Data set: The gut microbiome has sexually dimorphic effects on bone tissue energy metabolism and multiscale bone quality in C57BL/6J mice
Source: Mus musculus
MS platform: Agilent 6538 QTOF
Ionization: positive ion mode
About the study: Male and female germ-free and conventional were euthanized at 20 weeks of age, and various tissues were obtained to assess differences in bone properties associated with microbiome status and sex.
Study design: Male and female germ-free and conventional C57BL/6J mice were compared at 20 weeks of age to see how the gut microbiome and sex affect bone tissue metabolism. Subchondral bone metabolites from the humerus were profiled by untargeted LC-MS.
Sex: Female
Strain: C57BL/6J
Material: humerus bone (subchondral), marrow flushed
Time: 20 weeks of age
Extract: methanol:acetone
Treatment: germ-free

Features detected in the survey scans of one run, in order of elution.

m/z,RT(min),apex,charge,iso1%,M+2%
140.919,15.46,2.3e3,-,-,-
237.869,15.46,1.7e3,-,-,-
134.093,15.46,1.2e3,-,-,-
123.054,15.49,2.1e3,-,-,-
296.882,15.49,2.0e3,-,-,-
305.154,15.49,1.6e3,-,-,-
111.943,15.49,1.6e3,-,-,-
106.062,15.49,1.2e3,-,-,-
276.886,15.49,1.1e3,-,-,-
285.276,15.51,2.0e3,-,-,-
102.951,15.51,1.7e3,-,-,-
245.095,15.51,1.5e3,-,-,-
109.987,15.51,1.0e3,-,-,-
141.953,15.53,2.3e3,-,-,-
108.961,15.53,2.2e3,-,-,-
220.932,15.53,2.1e3,-,-,-
353.256,15.53,1.7e3,-,-,-
126.965,15.53,1.5e3,-,-,-
212.140,15.53,1.4e3,-,-,-
160.176,15.58,1.1e3,-,-,-
137.962,15.60,2.4e3,-,-,-
126.961,15.60,1.7e3,-,-,-
120.968,15.62,2.3e3,-,-,-
193.972,15.62,1.5e3,-,-,-
130.155,15.65,1.4e3,-,-,-
194.879,15.65,1.0e3,-,-,-
178.903,15.65,9.4e2,-,-,-
296.888,15.67,1.6e3,-,-,-
158.959,15.67,1.1e3,-,-,-
272.850,15.67,1.1e3,-,-,-
110.067,15.69,1.3e3,-,-,-
226.152,15.69,7.9e2,-,-,-
183.971,15.71,1.2e3,-,-,-
297.164,15.74,1.5e3,-,-,-
296.882,15.76,1.9e3,-,-,-
246.900,15.76,1.9e3,-,-,-
133.924,15.76,1.6e3,-,-,-
139.002,15.76,1.4e3,-,-,-
138.097,15.78,5.9e3,-,-,-
143.995,15.78,2.6e3,-,-,-
285.271,15.78,1.9e3,-,-,-
193.923,15.78,1.8e3,-,-,-
140.915,15.81,1.6e3,-,-,-
120.952,15.81,1.5e3,-,-,-
236.851,15.81,1.1e3,-,-,-
130.982,15.83,1.3e3,-,-,-
116.102,15.83,9.9e2,-,-,-
116.973,15.85,1.7e3,-,-,-
138.101,15.87,8.0e3,-,-,-
136.976,15.87,8.0e2,-,-,-
110.941,15.90,1.6e3,-,-,-
137.102,15.90,1.6e3,-,-,-
146.077,15.92,1.3e3,-,-,-
288.918,15.94,1.2e3,-,-,-
116.102,15.96,1.1e3,-,-,-
236.851,15.99,1.4e3,-,-,-
243.936,15.99,8.9e2,-,-,-
138.097,16.01,6.8e3,-,-,-
217.097,16.03,4.1e3,-,-,-
120.964,16.03,2.8e3,-,-,-
126.965,16.03,1.2e3,-,-,-
132.099,16.03,1.1e3,-,-,-
162.916,16.05,1.6e3,-,-,-
305.154,16.05,1.5e3,-,-,-
282.902,16.05,1.1e3,-,-,-
289.119,16.05,1.1e3,-,-,-
115.979,16.08,1.6e3,-,-,-
134.940,16.08,1.2e3,-,-,-
324.886,16.08,9.9e2,-,-,-
123.962,16.10,3.0e3,-,-,-
193.923,16.10,2.1e3,-,-,-
204.884,16.10,1.8e3,-,-,-
130.978,16.10,1.4e3,-,-,-
102.923,16.12,1.1e3,-,-,-
285.271,16.19,2.0e3,-,-,-
110.945,16.19,1.5e3,-,-,-
193.928,16.21,2.0e3,-,-,-
217.103,16.24,3.7e3,-,-,-
102.127,16.24,1.7e3,-,-,-
288.918,16.24,1.4e3,-,-,-
272.850,16.26,1.3e3,-,-,-
111.943,16.26,1.2e3,-,-,-
158.959,16.28,1.3e3,-,-,-
239.234,16.28,1.1e3,-,-,-
256.885,16.30,1.6e3,-,-,-
184.883,16.33,1.7e3,-,-,-
298.875,16.33,1.2e3,-,-,-
138.101,16.35,6.5e3,-,-,-
276.881,16.35,1.2e3,-,-,-
301.134,16.37,1.4e3,-,-,-
215.119,16.40,1.3e3,-,-,-
134.093,16.42,1.6e3,-,-,-
194.879,16.42,1.2e3,-,-,-
160.176,16.44,1.6e3,-,-,-
297.164,16.44,1.3e3,-,-,-
256.902,16.46,1.3e3,-,-,-
134.940,16.49,1.9e3,-,-,-
220.932,16.51,2.3e3,-,-,-
102.123,16.51,1.3e3,-,-,-
141.957,16.53,2.5e3,-,-,-
